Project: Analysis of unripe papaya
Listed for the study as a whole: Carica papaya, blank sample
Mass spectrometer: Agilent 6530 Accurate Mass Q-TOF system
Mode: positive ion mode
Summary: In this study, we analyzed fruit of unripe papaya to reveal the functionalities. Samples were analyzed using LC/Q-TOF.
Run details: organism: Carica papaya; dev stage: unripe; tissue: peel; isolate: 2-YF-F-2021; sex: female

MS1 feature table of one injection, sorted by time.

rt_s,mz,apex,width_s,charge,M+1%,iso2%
132,256.087,1.2e3,3,-,-,-
133,147.072,1.7e3,13,-,-,-
133,156.974,1.4e3,5,-,-,-
133,59.050,1.3e3,11,-,-,-
133,242.087,1.7e3,3,-,-,-
134,100.933,1.6e3,7,-,-,-
134,99.926,2.0e3,16,-,-,-
134,154.966,1.8e3,5,-,-,-
134,143.034,1.5e3,3,-,-,-
134,131.931,1.3e3,9,-,-,-
134,109.945,1.7e3,21,-,-,-
134,189.037,1.4e3,10,-,-,-
135,150.077,3.0e3,7,-,-,-
135,271.084,2.3e3,6,-,-,-
135,128.071,1.8e3,5,-,-,-
135,114.980,2.2e3,18,-,-,-
136,205.118,2.2e3,5,-,-,-
136,89.940,1.4e3,25,-,-,-
136,112.958,2.3e3,12,-,-,-
136,142.052,1.3e3,5,-,-,-
137,100.932,1.4e3,1,-,-,-
137,242.087,1.2e3,4,-,-,-
137,159.968,1.5e3,12,-,-,-
137,77.502,1.4e3,21,-,-,-
138,300.129,2.1e3,3,-,-,-
138,99.968,1.4e3,13,-,-,-
138,130.005,1.3e3,5,-,-,-
138,175.015,1.4e3,2,-,-,-
138,117.936,2.2e3,17,-,-,-
138,156.968,1.3e3,3,-,-,-
139,232.980,1.4e3,9,-,-,-
139,102.013,1.3e3,24,-,-,-
139,111.983,2.4e3,16,-,-,-
139,189.122,2.6e3,4,-,-,-
140,158.041,1.8e3,3,-,-,-
140,154.966,1.7e3,4,-,-,-
140,263.128,2.3e3,6,-,-,-
140,143.960,1.7e3,7,-,-,-
140,284.097,1.6e3,3,-,-,-
140,445.094,1.5e3,6,-,-,-
140,246.143,1.9e3,3,-,-,-
141,266.123,1.5e3,15,-,-,-
141,129.969,1.2e3,12,-,-,-
141,100.934,1.9e3,2,-,-,-
141,176.093,2.2e3,3,-,-,-
141,263.131,2.0e3,3,-,-,-
141,139.970,1.6e3,2,-,-,-
141,142.054,1.2e3,2,-,-,-
141,216.123,2.3e3,3,-,-,-
141,139.967,2.0e3,14,-,-,-
142,203.101,1.3e3,2,-,-,-
142,216.122,2.0e3,10,-,-,-
142,116.976,1.8e3,9,-,-,-
142,250.126,1.8e3,4,-,-,-
142,263.077,1.2e3,1,-,-,-
142,154.970,2.0e3,3,-,-,-
142,250.127,1.9e3,6,-,-,-
143,175.016,1.4e3,5,-,-,-
143,124.962,1.6e3,23,-,-,-
143,175.018,1.5e3,2,-,-,-
143,238.093,1.4e3,5,-,-,-
143,111.982,2.0e3,4,-,-,-
144,140.957,3.0e3,2,-,-,-
144,112.958,1.7e3,1,-,-,-
144,130.049,1.6e3,11,-,-,-
144,131.936,1.4e3,3,-,-,-
145,100.940,1.3e3,2,-,-,-
145,130.088,2.7e3,11,-,-,-
146,189.955,2.0e3,1,-,-,-
146,148.059,1.6e3,5,-,-,-
146,959.964,1.6e3,20,-,-,-
146,106.051,1.4e3,4,-,-,-
146,246.990,3.0e3,4,-,-,-
146,231.974,3.0e3,10,-,-,-
146,126.965,1.7e3,27,-,-,-
147,111.980,1.7e3,3,-,-,-
147,324.970,1.6e3,8,-,-,-
147,270.976,1.3e3,6,-,-,-
148,323.972,1.7e3,6,-,-,-
148,169.973,1.6e3,8,-,-,-
148,188.949,1.5e3,4,-,-,-
148,100.938,1.5e3,2,-,-,-
148,147.076,1.3e3,6,-,-,-
149,183.968,2.1e3,4,-,-,-
149,148.060,1.6e3,3,-,-,-
149,167.974,2.8e3,10,-,-,-
149,263.087,2.7e3,7,-,-,-
149,230.979,2.7e3,5,-,-,-
150,286.923,2.1e3,10,-,-,-
150,210.093,1.6e3,3,-,-,-
150,189.964,1.9e3,2,-,-,-
150,183.970,1.8e3,4,-,-,-
150,143.959,1.6e3,8,-,-,-
150,204.993,1.7e3,6,-,-,-
150,246.990,2.6e3,5,-,-,-
150,154.966,2.2e3,10,-,-,-
150,114.979,2.0e3,5,-,-,-
150,295.112,1.7e3,7,-,-,-
150,146.092,1.4e3,8,-,-,-
151,227.978,1.8e3,7,-,-,-
152,233.953,2.8e3,6,-,-,-
152,247.127,1.6e3,6,-,-,-
153,959.964,1.7e3,20,-,-,-
153,233.949,3.0e3,2,-,-,-
153,204.989,1.9e3,3,-,-,-
153,189.969,1.3e3,4,-,-,-
154,114.977,1.8e3,2,-,-,-
154,694.138,1.3e3,17,-,-,-
154,230.980,1.3e3,5,-,-,-
154,186.962,1.9e3,2,-,-,-
155,156.972,1.4e3,3,-,-,-
155,175.017,1.8e3,6,-,-,-
156,231.980,1.6e3,3,-,-,-
156,263.084,1.3e3,2,-,-,-
156,278.572,1.7e3,7,-,-,-
156,248.076,1.2e3,3,-,-,-
157,112.959,2.5e3,10,-,-,-
157,71.930,1.2e3,34,-,-,-
157,114.979,1.8e3,1,-,-,-
157,139.050,2.6e3,8,-,-,-
158,142.052,1.2e3,3,-,-,-
159,156.971,1.7e3,2,-,-,-
159,143.960,1.8e3,19,-,-,-
159,248.076,1.2e3,3,-,-,-
160,193.929,2.3e3,27,-,-,-
160,232.980,2.2e3,8,-,-,-
160,129.969,1.4e3,9,-,-,-
160,112.956,2.1e3,3,-,-,-
160,184.984,1.4e3,5,-,-,-
160,175.106,1.3e3,2,-,-,-
160,186.961,2.3e3,7,-,-,-
161,172.975,2.2e3,13,-,-,-
161,100.936,1.8e3,8,-,-,-
161,99.929,1.6e3,3,-,-,-
161,156.969,1.3e3,2,-,-,-
161,249.995,1.2e3,1,-,-,-
161,121.138,1.8e3,20,-,-,-
161,159.969,1.7e3,13,-,-,-
162,160.059,2.4e3,7,-,-,-
162,200.126,2.1e3,3,-,-,-
163,142.050,2.3e3,4,-,-,-
163,76.040,1.8e3,6,-,-,-
163,156.972,1.5e3,7,-,-,-
163,200.129,2.5e3,4,-,-,-
163,207.069,2.5e3,6,-,-,-
163,186.959,2.3e3,2,-,-,-
163,184.986,1.5e3,2,-,-,-
163,259.986,1.2e3,5,-,-,-
163,109.944,1.4e3,24,-,-,-
164,175.108,2.2e3,10,-,-,-
164,99.927,1.9e3,44,-,-,-
164,129.969,1.4e3,8,-,-,-
164,275.094,1.8e3,3,-,-,-
164,238.070,1.7e3,6,-,-,-
164,228.050,1.2e3,2,-,-,-
165,87.925,2.8e3,159,-,-,-
165,139.967,2.1e3,13,-,-,-
165,186.963,2.0e3,2,-,-,-
165,111.983,2.2e3,45,-,-,-
166,154.967,2.0e3,17,-,-,-
166,99.967,1.4e3,18,-,-,-
166,126.969,1.3e3,3,-,-,-
166,159.968,2.0e3,6,-,-,-
166,249.996,1.3e3,4,-,-,-
166,247.129,1.7e3,4,-,-,-
167,307.584,2.1e3,8,-,-,-
167,154.998,1.6e3,17,-,-,-
167,122.053,2.9e3,20,-,-,-
168,100.936,1.8e3,8,-,-,-
168,176.929,1.8e3,11,-,-,-
168,247.131,1.8e3,3,-,-,-
168,130.050,1.3e3,6,-,-,-
169,186.959,2.5e3,8,-,-,-
169,124.962,1.4e3,20,-,-,-
169,251.068,2.4e3,4,-,-,-
169,109.947,1.4e3,3,-,-,-
170,312.108,1.4e3,1,-,-,-
171,116.977,1.7e3,40,-,-,-
171,156.971,1.5e3,11,-,-,-
171,133.058,1.4e3,2,-,-,-
171,189.980,1.3e3,2,-,-,-
171,117.935,2.4e3,58,-,-,-
171,89.940,1.4e3,34,-,-,-
172,114.982,2.6e3,26,-,-,-
172,959.965,1.4e3,13,-,-,-
172,388.107,2.3e3,3,2,43,-
172,198.075,1.2e3,4,-,-,-
172,133.031,1.5e3,5,-,-,-
173,131.931,1.5e3,20,-,-,-
173,112.958,2.6e3,34,-,-,-
173,121.138,1.5e3,3,-,-,-
173,200.000,2.8e3,38,-,-,-
174,172.977,1.9e3,4,-,-,-
174,191.954,1.3e3,2,-,-,-
175,388.112,2.0e3,4,-,-,-
175,126.964,1.3e3,6,-,-,-
175,351.176,2.3e3,4,-,-,-
175,229.154,2.0e3,5,-,-,-
175,337.160,1.3e3,4,-,-,-
175,176.089,1.3e3,4,-,-,-
